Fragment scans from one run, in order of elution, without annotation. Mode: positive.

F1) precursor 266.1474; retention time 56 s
m/z 88.933 <70>, 107.053 <74>, 120.044 <73>, 134.940 <86>, 135.884 <70>, 137.062 <71>, 137.111 <100>, 147.021 <74>, 161.137 <71>, 165.045 <88>, 205.077 <71>, 223.054 <97>, 227.996 <73>, 249.116 <71>

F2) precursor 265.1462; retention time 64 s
m/z 93.072 <100>, 94.956 <78>, 125.025 <76>, 129.976 <76>, 130.051 <76>, 137.062 <84>, 138.023 <78>, 147.115 <79>, 167.108 <83>, 173.047 <79>, 202.873 <88>, 204.076 <84>, 237.013 <79>, 249.152 <79>

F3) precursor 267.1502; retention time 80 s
m/z 63.042 <45>, 91.051 <50>, 101.068 <45>, 103.057 <49>, 146.039 <46>, 147.963 <51>, 151.002 <49>, 151.110 <50>, 165.112 <58>, 184.014 <56>, 185.024 <48>, 209.092 <53>, 216.951 <51>, 265.145 <100>

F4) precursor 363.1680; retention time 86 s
m/z 164.976 <72>, 168.068 <64>, 175.006 <59>, 180.059 <65>, 181.052 <80>, 197.025 <68>, 200.101 <62>, 203.886 <68>, 207.104 <72>, 216.837 <64>, 245.069 <100>, 249.138 <72>, 303.006 <66>, 338.726 <62>

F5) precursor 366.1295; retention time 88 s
m/z 109.065 <43>, 111.084 <46>, 167.072 <48>, 183.101 <100>, 203.069 <47>, 206.089 <53>, 223.092 <79>, 234.099 <52>, 237.044 <46>, 251.122 <69>, 278.098 <45>, 286.083 <45>, 303.231 <61>, 341.238 <46>

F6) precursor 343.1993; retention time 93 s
m/z 99.949 <12>, 133.103 <10>, 153.064 <12>, 157.078 <10>, 163.073 <16>, 165.088 <9>, 170.028 <11>, 181.080 <18>, 183.099 <100>, 202.047 <9>, 216.123 <10>, 251.942 <10>, 309.104 <9>, 341.121 <12>

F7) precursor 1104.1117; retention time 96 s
m/z 129.102 <11>, 138.153 <11>, 181.082 <17>, 183.097 <100>, 184.104 <13>, 235.095 <11>, 353.079 <12>, 433.039 <11>, 535.514 <13>, 743.058 <13>, 792.035 <13>, 860.955 <12>, 943.993 <19>, 944.999 <13>

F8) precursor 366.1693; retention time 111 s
m/z 97.029 <44>, 109.061 <46>, 167.049 <50>, 167.070 <41>, 181.088 <69>, 183.100 <100>, 184.843 <44>, 192.083 <50>, 199.059 <44>, 223.098 <42>, 225.125 <54>, 267.171 <48>, 347.185 <44>, 352.093 <46>

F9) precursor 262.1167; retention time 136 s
m/z 114.089 <88>, 121.009 <96>, 121.040 <100>, 144.116 <90>, 152.053 <94>, 166.174 <90>, 166.792 <92>, 180.056 <98>, 183.033 <88>, 185.032 <90>, 201.017 <96>, 208.141 <90>, 216.937 <92>, 235.134 <92>

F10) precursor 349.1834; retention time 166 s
m/z 95.014 <9>, 110.038 <29>, 125.060 <53>, 139.041 <53>, 140.042 <12>, 153.054 <80>, 154.063 <44>, 167.073 <9>, 170.058 <13>, 179.033 <10>, 185.082 <100>, 186.085 <12>, 211.075 <10>, 349.185 <38>

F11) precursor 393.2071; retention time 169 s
m/z 123.044 <9>, 127.041 <9>, 131.050 <9>, 134.059 <10>, 137.060 <9>, 149.068 <10>, 155.073 <11>, 166.048 <9>, 166.977 <9>, 209.081 <11>, 268.228 <10>, 285.065 <9>, 297.084 <9>, 393.209 <100>

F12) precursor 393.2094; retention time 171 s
m/z 108.992 <3>, 123.043 <3>, 137.083 <2>, 141.003 <3>, 147.115 <2>, 151.041 <5>, 165.091 <2>, 167.071 <3>, 191.050 <2>, 193.089 <3>, 227.087 <2>, 258.892 <3>, 362.297 <2>, 393.209 <100>

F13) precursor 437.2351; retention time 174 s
m/z 98.976 <9>, 135.045 <8>, 151.041 <20>, 163.846 <10>, 165.056 <12>, 167.010 <9>, 167.070 <11>, 174.068 <10>, 181.053 <17>, 193.045 <9>, 251.130 <23>, 267.093 <8>, 303.080 <11>, 437.237 <100>

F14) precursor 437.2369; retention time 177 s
m/z 107.051 <3>, 120.024 <2>, 137.020 <4>, 147.060 <3>, 168.058 <3>, 168.089 <3>, 176.052 <3>, 181.052 <3>, 227.115 <3>, 233.108 <3>, 249.113 <3>, 249.144 <3>, 251.129 <4>, 437.236 <100>

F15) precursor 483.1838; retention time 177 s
m/z 137.059 <13>, 167.064 <18>, 225.115 <9>, 239.125 <10>, 255.126 <13>, 275.069 <15>, 281.141 <10>, 283.151 <21>, 284.156 <13>, 297.165 <12>, 335.091 <15>, 481.261 <62>, 481.333 <13>, 483.188 <100>

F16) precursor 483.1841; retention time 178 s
m/z 137.059 <15>, 146.044 <7>, 181.084 <14>, 225.113 <10>, 239.093 <10>, 265.137 <10>, 267.160 <12>, 270.096 <8>, 285.109 <8>, 297.161 <14>, 329.061 <10>, 335.093 <8>, 481.261 <100>, 483.184 <94>

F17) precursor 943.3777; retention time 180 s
m/z 177.092 <7>, 181.048 <8>, 193.117 <7>, 210.197 <6>, 232.801 <6>, 291.085 <9>, 310.192 <6>, 358.059 <6>, 402.168 <6>, 483.183 <100>, 484.185 <25>, 485.195 <15>, 527.149 <8>, 527.550 <6>

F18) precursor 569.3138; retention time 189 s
m/z 140.053 <3>, 167.075 <4>, 181.049 <3>, 210.027 <2>, 255.069 <3>, 261.075 <2>, 267.151 <4>, 269.079 <3>, 291.212 <3>, 297.170 <3>, 307.150 <4>, 323.146 <3>, 325.202 <3>, 569.314 <100>

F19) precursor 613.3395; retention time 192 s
m/z 105.067 <4>, 181.051 <6>, 233.079 <3>, 277.132 <3>, 297.165 <3>, 307.154 <4>, 325.098 <4>, 326.162 <4>, 338.110 <3>, 351.180 <7>, 353.191 <11>, 369.182 <3>, 369.221 <4>, 613.338 <100>

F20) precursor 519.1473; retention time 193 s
m/z 161.062 <24>, 181.052 <21>, 247.130 <19>, 265.150 <20>, 267.153 <41>, 268.159 <26>, 277.107 <33>, 277.147 <24>, 279.124 <22>, 293.131 <19>, 305.055 <19>, 325.105 <19>, 517.299 <18>, 519.148 <100>

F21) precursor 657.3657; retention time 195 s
m/z 137.057 <9>, 151.041 <6>, 177.053 <5>, 181.051 <20>, 182.048 <5>, 183.077 <6>, 199.107 <5>, 205.048 <6>, 267.153 <5>, 277.147 <5>, 308.157 <6>, 353.197 <4>, 655.245 <6>, 657.365 <100>

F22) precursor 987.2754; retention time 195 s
m/z 139.046 <9>, 181.049 <30>, 196.068 <9>, 209.075 <8>, 212.102 <9>, 283.087 <12>, 459.118 <9>, 487.215 <11>, 503.180 <9>, 505.132 <100>, 506.135 <20>, 519.243 <8>, 527.241 <11>, 533.161 <14>

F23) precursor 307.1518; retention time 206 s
m/z 103.052 <12>, 105.069 <12>, 135.090 <13>, 152.052 <23>, 153.069 <13>, 157.064 <14>, 162.997 <13>, 163.099 <14>, 188.109 <13>, 196.121 <13>, 212.047 <12>, 249.112 <15>, 289.138 <27>, 307.148 <100>

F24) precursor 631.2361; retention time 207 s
m/z 123.045 <9>, 149.060 <11>, 151.038 <10>, 181.050 <26>, 184.070 <8>, 195.073 <8>, 210.084 <8>, 213.111 <9>, 253.111 <8>, 259.078 <8>, 286.117 <7>, 335.181 <12>, 349.157 <7>, 631.236 <100>

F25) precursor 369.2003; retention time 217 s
m/z 105.071 <17>, 167.069 <18>, 199.071 <17>, 205.126 <18>, 233.104 <28>, 251.125 <100>, 261.084 <20>, 292.159 <18>, 293.137 <26>, 309.166 <17>, 310.135 <19>, 349.197 <22>, 367.209 <71>, 369.196 <79>

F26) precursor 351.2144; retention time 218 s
m/z 91.055 <10>, 107.082 <9>, 147.014 <9>, 161.069 <9>, 162.070 <18>, 235.100 <15>, 251.127 <13>, 258.224 <10>, 307.160 <10>, 333.209 <24>, 334.203 <13>, 335.215 <18>, 349.195 <25>, 351.215 <100>

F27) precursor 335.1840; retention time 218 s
m/z 106.854 <13>, 109.073 <14>, 123.048 <16>, 123.078 <21>, 129.057 <14>, 167.113 <14>, 169.109 <14>, 173.094 <14>, 180.144 <14>, 185.110 <16>, 196.057 <14>, 213.030 <18>, 333.159 <15>, 335.182 <100>

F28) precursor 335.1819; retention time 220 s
m/z 106.068 <15>, 126.092 <16>, 131.085 <16>, 137.060 <20>, 163.028 <16>, 166.076 <16>, 167.068 <19>, 192.148 <16>, 204.173 <24>, 205.123 <15>, 279.250 <15>, 290.118 <16>, 333.168 <21>, 335.181 <100>

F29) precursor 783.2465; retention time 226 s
m/z 105.073 <20>, 123.078 <14>, 129.073 <14>, 130.076 <16>, 131.085 <20>, 133.067 <17>, 133.102 <19>, 157.060 <17>, 173.098 <20>, 195.112 <13>, 365.083 <20>, 437.252 <13>, 441.150 <13>, 783.247 <100>

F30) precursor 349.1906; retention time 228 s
m/z 142.080 <60>, 146.066 <64>, 153.067 <68>, 160.033 <66>, 163.048 <65>, 171.121 <62>, 173.059 <100>, 209.126 <62>, 222.027 <66>, 265.146 <60>, 289.182 <66>, 291.156 <93>, 333.202 <81>, 347.185 <80>

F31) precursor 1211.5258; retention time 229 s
m/z 190.811 <3>, 209.085 <3>, 313.119 <4>, 323.129 <3>, 331.117 <4>, 339.239 <3>, 367.219 <3>, 385.117 <4>, 485.203 <3>, 615.245 <4>, 617.256 <100>, 618.258 <39>, 619.257 <12>, 620.259 <4>

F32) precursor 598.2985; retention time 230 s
m/z 98.981 <12>, 145.065 <9>, 165.091 <8>, 167.068 <17>, 173.058 <11>, 184.074 <100>, 185.074 <17>, 193.099 <9>, 207.064 <8>, 229.084 <8>, 359.148 <8>, 425.220 <7>, 579.334 <9>, 595.344 <16>

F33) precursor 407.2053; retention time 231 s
m/z 107.084 <16>, 115.093 <17>, 128.057 <17>, 187.115 <16>, 207.100 <19>, 233.115 <21>, 251.124 <100>, 252.132 <20>, 257.046 <17>, 293.134 <18>, 405.183 <31>, 405.219 <25>, 405.227 <17>, 407.202 <71>

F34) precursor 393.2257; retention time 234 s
m/z 105.069 <26>, 129.066 <17>, 147.078 <26>, 167.069 <22>, 173.134 <19>, 193.122 <21>, 225.115 <19>, 227.063 <24>, 227.126 <47>, 234.101 <20>, 321.166 <19>, 333.164 <19>, 391.217 <26>, 393.224 <100>

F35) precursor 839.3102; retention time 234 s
m/z 125.061 <36>, 131.088 <33>, 133.099 <35>, 145.098 <41>, 165.090 <49>, 167.071 <100>, 169.094 <33>, 177.094 <40>, 181.051 <86>, 199.110 <33>, 205.081 <35>, 217.083 <36>, 254.161 <33>, 613.220 <36>

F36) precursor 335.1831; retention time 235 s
m/z 102.885 <15>, 105.914 <11>, 107.025 <12>, 121.114 <12>, 130.078 <25>, 137.063 <13>, 144.087 <11>, 156.110 <12>, 177.051 <13>, 190.781 <12>, 245.105 <14>, 292.224 <12>, 333.206 <23>, 335.183 <100>

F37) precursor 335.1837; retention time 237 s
m/z 50.033 <11>, 107.052 <11>, 122.035 <10>, 124.075 <12>, 137.060 <12>, 141.067 <12>, 143.079 <10>, 149.088 <10>, 159.084 <11>, 179.082 <10>, 241.109 <10>, 249.188 <10>, 253.254 <11>, 335.182 <100>

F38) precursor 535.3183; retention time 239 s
m/z 238.086 <16>, 251.128 <16>, 283.155 <16>, 308.098 <15>, 321.161 <21>, 323.139 <15>, 335.183 <16>, 363.191 <19>, 365.146 <26>, 435.218 <16>, 501.245 <15>, 518.326 <15>, 533.294 <99>, 535.318 <100>

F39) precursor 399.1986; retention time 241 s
m/z 134.103 <37>, 143.085 <20>, 149.094 <28>, 163.074 <22>, 167.013 <20>, 181.088 <45>, 189.086 <25>, 193.125 <21>, 201.124 <23>, 225.116 <22>, 253.143 <31>, 254.150 <24>, 397.174 <38>, 399.200 <100>

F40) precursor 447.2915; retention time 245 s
m/z 119.063 <13>, 187.978 <11>, 230.779 <11>, 265.150 <11>, 270.081 <11>, 335.184 <37>, 349.203 <11>, 391.207 <16>, 393.228 <11>, 402.265 <13>, 431.230 <13>, 433.256 <17>, 445.229 <12>, 447.290 <100>

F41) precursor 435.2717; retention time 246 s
m/z 105.070 <7>, 107.057 <6>, 143.046 <6>, 166.068 <7>, 251.128 <6>, 305.169 <6>, 321.176 <5>, 335.182 <13>, 417.248 <6>, 417.272 <10>, 419.275 <9>, 420.266 <7>, 433.252 <16>, 435.268 <100>

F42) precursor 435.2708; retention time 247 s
m/z 167.113 <4>, 175.105 <5>, 251.125 <5>, 263.130 <4>, 275.167 <6>, 321.161 <4>, 335.187 <7>, 377.230 <5>, 417.256 <15>, 419.277 <4>, 420.288 <4>, 432.240 <5>, 433.226 <9>, 435.269 <100>

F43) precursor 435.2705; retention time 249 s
m/z 93.069 <5>, 143.084 <5>, 153.086 <3>, 163.074 <4>, 201.084 <3>, 316.206 <4>, 335.181 <7>, 377.223 <4>, 417.259 <8>, 419.271 <4>, 420.282 <4>, 433.210 <7>, 433.256 <7>, 435.269 <100>

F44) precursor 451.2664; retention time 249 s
m/z 151.072 <16>, 195.100 <23>, 251.127 <44>, 309.163 <24>, 335.182 <90>, 336.183 <31>, 375.210 <14>, 377.196 <19>, 393.221 <26>, 394.221 <15>, 431.244 <19>, 433.253 <18>, 449.252 <70>, 451.266 <100>

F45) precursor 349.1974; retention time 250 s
m/z 91.061 <15>, 136.093 <12>, 147.079 <12>, 159.083 <12>, 170.108 <14>, 173.073 <12>, 174.068 <20>, 186.080 <14>, 209.057 <12>, 244.113 <13>, 250.048 <13>, 251.122 <26>, 315.252 <13>, 349.198 <100>

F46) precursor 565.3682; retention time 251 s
m/z 105.071 <13>, 149.100 <9>, 167.076 <11>, 181.046 <10>, 184.070 <11>, 219.093 <9>, 247.098 <10>, 261.109 <27>, 285.115 <12>, 323.199 <10>, 331.158 <11>, 349.212 <12>, 563.351 <66>, 565.370 <100>

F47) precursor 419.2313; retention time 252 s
m/z 97.099 <44>, 101.094 <37>, 105.032 <44>, 119.085 <43>, 145.103 <40>, 157.085 <65>, 160.061 <36>, 167.070 <48>, 171.101 <96>, 181.054 <43>, 213.113 <55>, 231.124 <100>, 245.140 <43>, 261.110 <94>

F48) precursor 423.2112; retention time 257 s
m/z 105.070 <16>, 159.114 <20>, 161.129 <18>, 205.076 <20>, 258.061 <13>, 261.109 <21>, 269.141 <16>, 329.203 <14>, 351.193 <43>, 379.210 <18>, 420.251 <13>, 421.203 <15>, 421.262 <47>, 423.213 <100>

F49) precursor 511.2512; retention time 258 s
m/z 145.101 <14>, 147.118 <14>, 167.069 <16>, 178.151 <15>, 188.077 <15>, 196.991 <15>, 208.074 <19>, 283.111 <14>, 323.145 <16>, 436.267 <15>, 470.168 <14>, 508.292 <15>, 509.253 <25>, 511.250 <100>

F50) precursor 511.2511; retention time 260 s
m/z 111.080 <11>, 127.075 <14>, 155.064 <16>, 157.099 <14>, 183.097 <12>, 245.136 <25>, 259.094 <14>, 265.085 <12>, 267.156 <11>, 309.128 <11>, 435.273 <12>, 509.244 <16>, 509.297 <32>, 511.252 <100>

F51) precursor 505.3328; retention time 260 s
m/z 119.085 <10>, 128.064 <7>, 163.071 <7>, 173.130 <7>, 181.047 <8>, 249.146 <7>, 267.154 <24>, 291.162 <8>, 293.132 <7>, 307.192 <8>, 351.168 <9>, 490.269 <8>, 503.297 <16>, 505.329 <100>

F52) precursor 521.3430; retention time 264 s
m/z 133.103 <13>, 149.098 <15>, 177.084 <14>, 177.127 <16>, 295.143 <13>, 347.225 <13>, 447.293 <21>, 448.281 <12>, 462.291 <17>, 502.325 <12>, 503.338 <12>, 519.308 <77>, 519.322 <52>, 521.343 <100>

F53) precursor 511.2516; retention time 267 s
m/z 105.073 <32>, 119.087 <32>, 137.094 <24>, 156.098 <30>, 163.111 <22>, 167.070 <23>, 173.127 <30>, 177.085 <27>, 209.146 <25>, 267.119 <39>, 323.151 <27>, 509.271 <29>, 509.305 <26>, 511.248 <100>

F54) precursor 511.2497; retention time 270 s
m/z 105.068 <13>, 119.083 <11>, 125.100 <13>, 128.060 <10>, 135.081 <12>, 165.059 <11>, 165.120 <11>, 184.073 <14>, 197.142 <10>, 211.060 <10>, 451.260 <10>, 508.301 <10>, 509.318 <25>, 511.253 <100>

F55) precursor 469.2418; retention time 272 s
m/z 93.076 <23>, 108.053 <34>, 123.043 <24>, 123.079 <27>, 155.002 <28>, 161.094 <23>, 163.997 <24>, 211.099 <34>, 247.127 <25>, 281.131 <44>, 449.275 <24>, 467.234 <36>, 467.277 <28>, 469.243 <100>

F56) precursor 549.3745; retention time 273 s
m/z 151.115 <6>, 161.097 <6>, 183.084 <6>, 184.072 <6>, 195.095 <6>, 227.123 <6>, 249.145 <5>, 251.126 <7>, 259.132 <5>, 279.155 <6>, 335.183 <11>, 349.202 <8>, 547.361 <30>, 549.373 <100>

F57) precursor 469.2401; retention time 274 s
m/z 87.084 <20>, 97.034 <20>, 109.108 <22>, 119.089 <23>, 147.043 <21>, 159.115 <22>, 163.112 <27>, 169.096 <22>, 171.104 <25>, 211.086 <26>, 227.046 <20>, 229.159 <22>, 467.275 <46>, 469.239 <100>

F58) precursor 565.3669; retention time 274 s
m/z 251.125 <11>, 267.162 <5>, 307.191 <5>, 362.206 <6>, 363.213 <8>, 403.233 <5>, 421.263 <5>, 447.277 <13>, 449.287 <11>, 545.337 <6>, 547.356 <7>, 562.341 <5>, 563.364 <61>, 565.369 <100>

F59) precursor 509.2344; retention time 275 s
m/z 97.038 <18>, 109.067 <15>, 131.088 <17>, 167.103 <13>, 194.071 <12>, 195.064 <11>, 281.170 <14>, 317.204 <11>, 325.166 <11>, 506.319 <20>, 507.289 <23>, 507.326 <27>, 507.383 <13>, 509.231 <100>

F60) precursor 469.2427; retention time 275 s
m/z 97.099 <13>, 109.065 <14>, 115.121 <13>, 121.063 <18>, 123.082 <12>, 136.069 <15>, 175.027 <13>, 187.107 <12>, 201.112 <12>, 279.110 <14>, 466.235 <12>, 467.259 <15>, 467.275 <18>, 469.240 <100>

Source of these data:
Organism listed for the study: Homo sapiens
Acquired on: maXis
Preparation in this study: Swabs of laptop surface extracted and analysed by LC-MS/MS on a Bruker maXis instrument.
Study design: Swab samples were collected from a laptop surface and analysed by LC-MS/MS to profile surface chemistry.
Setting: laptop surface
Material: laptop surface swab
Title: laptop v3
